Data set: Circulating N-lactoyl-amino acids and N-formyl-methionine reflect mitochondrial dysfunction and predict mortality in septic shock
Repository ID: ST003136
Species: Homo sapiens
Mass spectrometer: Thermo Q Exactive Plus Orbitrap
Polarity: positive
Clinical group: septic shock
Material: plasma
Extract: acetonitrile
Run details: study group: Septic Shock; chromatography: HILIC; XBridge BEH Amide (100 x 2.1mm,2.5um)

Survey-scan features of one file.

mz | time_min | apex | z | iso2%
698.795 | 5.54 | 2.7e5 | - | -
366.911 | 5.54 | 2.6e5 | - | -
392.944 | 5.54 | 2.4e5 | - | -
686.878 | 5.54 | 2.3e5 | - | -
403.853 | 5.54 | 2.2e5 | - | -
368.926 | 5.54 | 2.2e5 | - | -
363.901 | 5.54 | 2.2e5 | - | -
559.852 | 5.54 | 2.1e5 | - | -
695.784 | 5.54 | 2.1e5 | - | -
597.808 | 5.54 | 2.0e5 | - | -
144.085 | 5.54 | 1.9e5 | - | -
600.818 | 5.54 | 1.9e5 | - | -
657.827 | 5.54 | 1.8e5 | - | -
417.887 | 5.54 | 1.8e5 | - | -
562.862 | 5.54 | 1.8e5 | - | -
420.897 | 5.54 | 1.8e5 | - | -
136.916 | 5.54 | 1.8e5 | - | -
515.863 | 5.54 | 1.7e5 | - | -
365.916 | 5.54 | 1.7e5 | - | -
464.887 | 5.54 | 1.6e5 | - | -
172.973 | 5.54 | 1.5e5 | - | -
354.957 | 5.54 | 1.5e5 | - | -
403.835 | 5.54 | 1.5e5 | - | -
564.881 | 5.54 | 1.5e5 | - | -
345.946 | 5.54 | 1.4e5 | - | -
660.838 | 5.54 | 1.3e5 | - | -
149.993 | 5.54 | 1.3e5 | - | -
662.816 | 5.54 | 7.8e4 | - | -
234.877 | 5.54 | 6.9e4 | - | -
86.096 | 5.54 | 6.3e4 | - | -
297.978 | 5.56 | 5.8e5 | - | -
395.955 | 5.56 | 5.5e5 | - | -
306.889 | 5.56 | 3.4e5 | - | -
300.988 | 5.56 | 3.3e5 | - | -
351.946 | 5.56 | 2.9e5 | - | -
303.879 | 5.56 | 2.9e5 | - | -
294.968 | 5.56 | 2.8e5 | - | -
406.864 | 5.56 | 2.4e5 | - | -
362.855 | 5.56 | 1.8e5 | - | -
504.821 | 5.56 | 1.6e5 | - | -
223.931 | 5.56 | 1.5e5 | - | -
226.941 | 5.56 | 1.4e5 | - | -
359.845 | 5.56 | 1.3e5 | - | -
166.964 | 5.56 | 1.3e5 | - | -
501.831 | 5.56 | 1.2e5 | - | -
348.957 | 5.56 | 1.2e5 | - | -
153.003 | 5.56 | 1.0e5 | - | -
94.925 | 5.56 | 8.7e4 | - | -
504.840 | 5.56 | 8.5e4 | - | -
146.081 | 5.56 | 7.2e4 | - | -
79.925 | 5.56 | 5.2e4 | - | -
246.004 | 5.58 | 9.3e5 | - | -
155.041 | 5.58 | 6.1e5 | - | -
308.984 | 5.58 | 5.7e5 | - | -
213.005 | 5.58 | 4.9e5 | - | -
152.022 | 5.58 | 3.4e5 | - | -
172.031 | 5.58 | 3.2e5 | - | -
209.987 | 5.58 | 3.0e5 | - | -
343.981 | 5.58 | 2.8e5 | - | -
94.933 | 5.58 | 2.0e5 | - | -
406.845 | 5.58 | 1.6e5 | - | -
248.963 | 5.58 | 1.1e5 | - | -
241.095 | 5.60 | 8.6e5 | - | -
208.048 | 5.60 | 5.0e5 | - | -
279.049 | 5.60 | 3.7e5 | - | -
314.787 | 5.61 | 8.6e5 | - | -
232.842 | 5.61 | 7.8e5 | - | -
307.102 | 5.61 | 7.3e5 | - | -
276.831 | 5.61 | 5.3e5 | - | -
376.787 | 5.61 | 4.7e5 | - | -
234.840 | 5.61 | 2.3e5 | - | -
278.830 | 5.61 | 1.7e5 | - | -
378.785 | 5.61 | 1.6e5 | - | -
338.832 | 5.61 | 1.1e5 | - | -
476.762 | 5.61 | 8.6e4 | - | -
208.118 | 5.63 | 9.8e5 | - | -
379.286 | 5.63 | 8.0e5 | - | -
170.092 | 5.63 | 7.9e5 | - | -
203.139 | 5.63 | 7.7e5 | - | -
316.785 | 5.63 | 3.8e5 | - | -
210.122 | 5.63 | 2.7e5 | - | -
476.743 | 5.63 | 2.4e5 | - | -
414.743 | 5.63 | 2.3e5 | - | -
178.951 | 5.63 | 1.9e5 | - | -
370.753 | 5.63 | 1.7e5 | - | -
116.107 | 5.63 | 1.6e5 | - | -
124.087 | 5.63 | 1.5e5 | - | -
416.741 | 5.63 | 1.3e5 | - | -
122.060 | 5.63 | 8.0e4 | - | -
370.230 | 5.65 | 7.0e5 | - | -
111.148 | 5.65 | 6.4e5 | - | -
163.110 | 5.65 | 6.3e5 | - | -
355.011 | 5.65 | 1.9e5 | - | -
123.055 | 5.65 | 9.3e4 | - | -
201.065 | 5.65 | 9.2e4 | - | -
125.071 | 5.65 | 7.4e4 | - | -
317.056 | 5.67 | 1.0e6 | - | -
162.899 | 5.67 | 7.4e5 | - | -
132.102 | 5.67 | 6.3e5 | - | -
194.117 | 5.67 | 9.4e4 | - | -
265.112 | 5.69 | 9.8e5 | - | -
274.910 | 5.69 | 4.6e5 | - | -
122.071 | 5.69 | 2.7e5 | - | -
134.019 | 5.71 | 9.8e5 | - | -
554.942 | 5.71 | 7.9e5 | - | -
122.964 | 5.71 | 6.0e5 | - | -
636.945 | 5.71 | 5.9e5 | - | -
546.955 | 5.71 | 5.5e5 | - | -
430.103 | 5.71 | 5.5e5 | - | -
348.100 | 5.71 | 5.0e5 | - | -
187.113 | 5.71 | 4.9e5 | - | -
694.986 | 5.73 | 7.8e5 | - | -
439.159 | 5.73 | 7.6e5 | - | -
410.038 | 5.73 | 7.4e5 | - | -
492.041 | 5.73 | 7.2e5 | - | -
337.035 | 5.73 | 5.8e5 | - | -
575.976 | 5.73 | 5.5e5 | - | -
301.035 | 5.73 | 4.7e5 | - | -
574.044 | 5.73 | 4.6e5 | - | -
718.948 | 5.73 | 4.5e5 | - | -
776.989 | 5.73 | 4.2e5 | - | -
710.959 | 5.73 | 3.9e5 | - | -
255.032 | 5.73 | 3.5e5 | - | -
657.978 | 5.73 | 3.3e5 | - | -
628.957 | 5.73 | 3.1e5 | - | -
800.951 | 5.73 | 3.0e5 | - | -
269.061 | 5.73 | 1.9e5 | - | -
257.143 | 5.75 | 1.1e6 | - | -
135.003 | 5.75 | 6.7e5 | - | -
299.983 | 5.75 | 6.2e5 | - | -
535.496 | 5.75 | 6.0e5 | - | -
587.475 | 5.75 | 5.3e5 | - | -
940.032 | 5.75 | 4.9e5 | - | -
298.025 | 5.75 | 4.1e5 | - | -
722.461 | 5.75 | 3.7e5 | - | -
761.517 | 5.75 | 3.5e5 | - | -
78.106 | 5.75 | 3.0e5 | - | -
534.994 | 5.75 | 3.0e5 | - | -
815.000 | 5.75 | 3.0e5 | - | -
159.996 | 5.75 | 3.0e5 | - | -
698.979 | 5.75 | 2.8e5 | - | -
763.462 | 5.75 | 2.5e5 | - | -
104.978 | 5.75 | 2.1e5 | - | -
80.948 | 5.75 | 1.9e5 | - | -
534.493 | 5.77 | 1.0e6 | - | -
717.985 | 5.77 | 1.0e6 | 1 | -
799.988 | 5.77 | 9.2e5 | - | -
76.039 | 5.77 | 9.1e5 | - | -
616.496 | 5.77 | 8.8e5 | - | -
309.976 | 5.77 | 8.4e5 | - | -
858.030 | 5.77 | 7.6e5 | 1 | 50
244.006 | 5.77 | 7.2e5 | - | -
391.980 | 5.77 | 7.0e5 | - | -
657.497 | 5.77 | 7.0e5 | 1 | -
546.474 | 5.77 | 6.8e5 | - | -
505.472 | 5.77 | 6.7e5 | - | -
778.033 | 5.77 | 6.0e5 | - | -
739.501 | 5.77 | 5.9e5 | - | -
751.481 | 5.77 | 5.8e5 | - | -
555.985 | 5.77 | 5.8e5 | - | -
301.026 | 5.77 | 5.6e5 | - | -
628.477 | 5.77 | 5.6e5 | 1 | -
710.479 | 5.77 | 5.4e5 | 1 | -
881.992 | 5.77 | 5.3e5 | - | -
780.502 | 5.77 | 5.1e5 | - | -
299.020 | 5.77 | 5.1e5 | - | -
473.983 | 5.77 | 4.9e5 | - | -
637.988 | 5.77 | 4.9e5 | - | -
78.046 | 5.77 | 4.8e5 | - | -
741.946 | 5.77 | 3.7e5 | - | -
681.458 | 5.77 | 3.7e5 | - | -
792.482 | 5.77 | 3.7e5 | - | -
616.977 | 5.77 | 3.5e5 | - | -
833.483 | 5.77 | 3.5e5 | - | -
517.453 | 5.77 | 3.4e5 | - | -
135.977 | 5.77 | 3.4e5 | - | -
686.518 | 5.77 | 2.7e5 | - | -
436.012 | 5.77 | 2.6e5 | - | -
560.981 | 5.77 | 2.6e5 | - | -
963.993 | 5.77 | 2.1e5 | - | -
75.444 | 5.79 | 1.0e6 | - | -
187.002 | 5.79 | 9.8e5 | - | -
698.499 | 5.79 | 5.4e5 | - | -
664.997 | 5.79 | 5.4e5 | - | -
884.021 | 5.79 | 5.2e5 | - | -
786.984 | 5.79 | 4.2e5 | - | -
949.484 | 5.79 | 4.1e5 | - | -
104.976 | 5.79 | 3.9e5 | - | -
588.478 | 5.79 | 3.5e5 | - | -
93.667 | 5.79 | 3.3e5 | - | -
874.485 | 5.79 | 3.1e5 | - | -
616.998 | 5.79 | 2.7e5 | - | -
802.019 | 5.81 | 1.1e6 | - | -
638.011 | 5.81 | 7.6e5 | 2 | -
937.002 | 5.81 | 7.3e5 | 2 | -
867.480 | 5.81 | 6.7e5 | - | -
855.501 | 5.81 | 5.5e5 | 2 | -
165.063 | 5.81 | 5.5e5 | - | -
84.556 | 5.81 | 5.4e5 | - | -
920.464 | 5.81 | 4.7e5 | - | -
